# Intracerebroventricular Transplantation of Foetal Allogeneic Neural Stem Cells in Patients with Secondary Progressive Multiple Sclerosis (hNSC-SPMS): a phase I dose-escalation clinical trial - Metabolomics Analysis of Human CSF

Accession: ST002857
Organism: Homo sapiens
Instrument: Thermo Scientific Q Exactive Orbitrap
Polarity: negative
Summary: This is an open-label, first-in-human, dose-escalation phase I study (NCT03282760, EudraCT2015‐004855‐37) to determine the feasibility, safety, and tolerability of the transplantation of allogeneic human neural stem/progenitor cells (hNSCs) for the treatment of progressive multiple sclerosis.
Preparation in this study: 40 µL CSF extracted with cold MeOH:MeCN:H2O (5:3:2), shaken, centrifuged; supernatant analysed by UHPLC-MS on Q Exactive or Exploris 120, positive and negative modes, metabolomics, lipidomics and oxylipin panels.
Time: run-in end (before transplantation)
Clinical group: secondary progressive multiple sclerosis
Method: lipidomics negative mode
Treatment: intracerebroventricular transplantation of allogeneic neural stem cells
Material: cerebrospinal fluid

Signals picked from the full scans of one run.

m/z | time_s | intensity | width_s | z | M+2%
304.978 | 284 | 1.6e4 | 4 | - | -
196.994 | 284 | 1.4e4 | 3 | - | -
223.377 | 284 | 1.4e4 | 5 | - | -
168.002 | 284 | 1.1e4 | 3 | - | -
257.052 | 284 | 1.1e4 | 2 | - | -
234.976 | 284 | 8.2e4 | 6 | - | -
141.052 | 284 | 3.1e4 | 14 | - | -
127.000 | 284 | 2.8e4 | 3 | - | -
291.008 | 284 | 2.4e4 | 3 | - | -
260.874 | 284 | 2.2e4 | 3 | - | -
325.017 | 284 | 2.0e4 | 3 | - | -
282.949 | 284 | 1.9e4 | 5 | - | -
209.004 | 284 | 1.9e4 | 3 | - | -
524.112 | 284 | 1.8e4 | 30 | - | -
243.014 | 284 | 1.5e4 | 2 | - | -
373.011 | 284 | 1.4e4 | 7 | - | -
393.005 | 284 | 1.2e4 | 3 | - | -
222.678 | 284 | 1.0e4 | 6 | - | -
331.000 | 284 | 9.6e3 | 2 | - | -
171.027 | 284 | 9.0e3 | 5 | - | -
407.020 | 285 | 1.3e4 | 7 | - | -
232.062 | 285 | 7.7e3 | 7 | - | -
358.995 | 285 | 7.6e3 | 2 | - | -
159.975 | 285 | 3.3e4 | 13 | - | -
156.980 | 285 | 1.4e4 | 38 | - | -
226.108 | 285 | 9.6e3 | 7 | - | -
265.156 | 285 | 9.5e3 | 4 | - | -
171.066 | 285 | 8.9e3 | 3 | - | -
198.124 | 285 | 8.1e3 | 8 | - | -
272.151 | 285 | 7.4e3 | 7 | - | -
145.086 | 285 | 7.3e3 | 3 | - | -
180.066 | 285 | 5.8e3 | 6 | - | -
192.077 | 286 | 7.7e3 | 5 | - | -
341.209 | 286 | 7.5e3 | 4 | - | -
242.061 | 286 | 7.3e3 | 4 | - | -
525.133 | 286 | 7.8e3 | 8 | - | -
232.966 | 286 | 7.8e3 | 7 | - | -
139.050 | 286 | 7.6e3 | 3 | - | -
263.140 | 286 | 6.3e3 | 3 | - | -
427.019 | 287 | 9.5e3 | 5 | - | -
191.107 | 287 | 8.1e3 | 8 | - | -
543.120 | 287 | 7.7e3 | 6 | - | -
331.959 | 287 | 7.5e3 | 8 | - | -
227.129 | 287 | 7.4e3 | 5 | - | -
140.082 | 287 | 7.0e3 | 3 | - | -
167.071 | 287 | 6.9e3 | 4 | - | -
431.033 | 287 | 1.0e4 | 15 | - | -
267.136 | 287 | 1.0e4 | 11 | - | -
314.969 | 287 | 9.9e3 | 13 | - | -
299.051 | 287 | 8.9e3 | 6 | - | -
196.109 | 287 | 7.9e3 | 3 | - | -
551.033 | 287 | 7.8e3 | 2 | - | -
226.120 | 287 | 7.8e3 | 4 | - | -
208.098 | 287 | 7.7e3 | 8 | - | -
217.109 | 287 | 7.4e3 | 4 | - | -
165.019 | 287 | 7.1e3 | 11 | - | -
243.135 | 287 | 6.9e3 | 6 | - | -
168.077 | 287 | 5.9e3 | 3 | - | -
276.875 | 287 | 1.8e4 | 4 | - | -
597.101 | 287 | 1.1e4 | 13 | - | -
683.173 | 287 | 9.9e3 | 11 | - | -
264.182 | 287 | 7.9e3 | 3 | - | -
281.107 | 287 | 7.8e3 | 5 | - | -
223.120 | 287 | 7.6e3 | 5 | - | -
142.050 | 287 | 7.2e3 | 4 | - | -
155.107 | 287 | 6.5e3 | 4 | - | -
255.172 | 287 | 5.5e3 | 3 | - | -
328.985 | 288 | 2.9e4 | 10 | - | -
449.098 | 288 | 1.3e4 | 11 | - | -
449.062 | 288 | 9.5e3 | 8 | - | -
448.083 | 288 | 9.3e3 | 19 | - | -
263.013 | 288 | 9.0e3 | 6 | - | -
656.160 | 288 | 8.9e3 | 4 | - | -
243.054 | 288 | 8.5e3 | 14 | - | -
210.066 | 288 | 7.6e3 | 6 | - | -
316.058 | 288 | 7.1e3 | 7 | - | -
142.086 | 288 | 6.4e3 | 5 | - | -
673.099 | 288 | 2.4e4 | 8 | 1 | -
300.044 | 288 | 1.1e4 | 23 | - | -
198.897 | 288 | 1.0e4 | 10 | - | -
392.074 | 288 | 1.0e4 | 12 | - | -
669.121 | 288 | 1.0e4 | 11 | - | -
282.995 | 288 | 9.0e3 | 5 | - | -
352.982 | 288 | 8.8e3 | 8 | - | -
396.972 | 288 | 8.6e3 | 4 | - | -
438.829 | 288 | 8.0e3 | 15 | - | -
667.141 | 288 | 5.9e3 | 3 | - | -
671.100 | 288 | 4.7e4 | 8 | - | -
729.179 | 288 | 1.1e4 | 16 | 1 | -
432.124 | 288 | 1.1e4 | 54 | - | -
376.907 | 288 | 1.0e4 | 8 | - | -
1379.990 | 288 | 7.8e3 | 5 | - | -
674.129 | 288 | 7.4e3 | 3 | - | -
187.087 | 288 | 6.6e3 | 6 | - | -
507.086 | 289 | 1.0e4 | 7 | - | -
743.194 | 289 | 7.3e3 | 7 | - | -
158.126 | 289 | 7.1e3 | 12 | - | -
215.165 | 289 | 7.0e3 | 8 | - | -
179.056 | 289 | 6.6e3 | 4 | - | -
167.044 | 289 | 6.5e3 | 4 | - | -
389.292 | 289 | 4.4e4 | 9 | - | -
581.105 | 289 | 2.6e4 | 11 | 1 | 40
410.988 | 289 | 1.5e4 | 11 | - | -
222.678 | 289 | 8.1e3 | 4 | - | -
377.004 | 289 | 8.0e3 | 6 | - | -
267.197 | 289 | 7.9e3 | 14 | - | -
215.005 | 289 | 7.1e3 | 3 | - | -
210.848 | 289 | 5.9e3 | 4 | - | -
449.044 | 290 | 2.5e4 | 8 | 1 | -
505.052 | 290 | 8.9e3 | 9 | - | -
169.123 | 290 | 7.8e3 | 11 | - | -
222.937 | 290 | 6.5e3 | 6 | - | -
672.101 | 290 | 2.7e4 | 9 | - | -
611.133 | 290 | 1.2e4 | 7 | - | -
434.949 | 290 | 9.4e3 | 10 | - | -
250.867 | 290 | 7.6e3 | 6 | - | -
263.141 | 290 | 6.4e3 | 3 | - | -
308.162 | 290 | 6.3e3 | 7 | - | -
285.208 | 291 | 9.5e3 | 12 | - | -
247.054 | 291 | 6.8e3 | 5 | - | -
390.295 | 291 | 1.1e4 | 10 | - | -
747.138 | 291 | 9.4e3 | 4 | - | -
279.233 | 291 | 8.6e3 | 13 | - | -
226.108 | 291 | 7.6e3 | 8 | - | -
131.060 | 291 | 6.2e3 | 4 | - | -
223.377 | 291 | 1.1e4 | 4 | - | -
243.160 | 292 | 1.0e4 | 8 | - | -
267.233 | 292 | 9.0e3 | 13 | - | -
212.093 | 292 | 6.8e3 | 8 | - | -
272.884 | 292 | 8.7e3 | 9 | - | -
141.091 | 292 | 5.2e3 | 5 | - | -
221.067 | 293 | 8.0e3 | 4 | - | -
638.997 | 293 | 7.9e3 | 7 | - | -
191.107 | 293 | 6.5e3 | 4 | - | -
310.936 | 294 | 8.6e3 | 11 | - | -
232.062 | 294 | 8.1e3 | 5 | - | -
218.983 | 294 | 6.5e3 | 4 | - | -
179.014 | 294 | 5.5e3 | 5 | - | -
473.219 | 295 | 9.9e3 | 12 | - | -
510.120 | 295 | 7.4e3 | 14 | - | -
137.035 | 295 | 6.1e3 | 5 | - | -
302.917 | 295 | 7.9e3 | 7 | - | -
656.160 | 295 | 6.6e3 | 4 | - | -
145.076 | 296 | 6.5e3 | 2 | - | -
166.050 | 296 | 6.7e3 | 3 | - | -
281.187 | 296 | 6.2e3 | 4 | - | -
180.855 | 297 | 6.3e3 | 3 | - | -
327.193 | 297 | 5.8e3 | 4 | - | -
209.850 | 298 | 8.1e3 | 5 | - | -
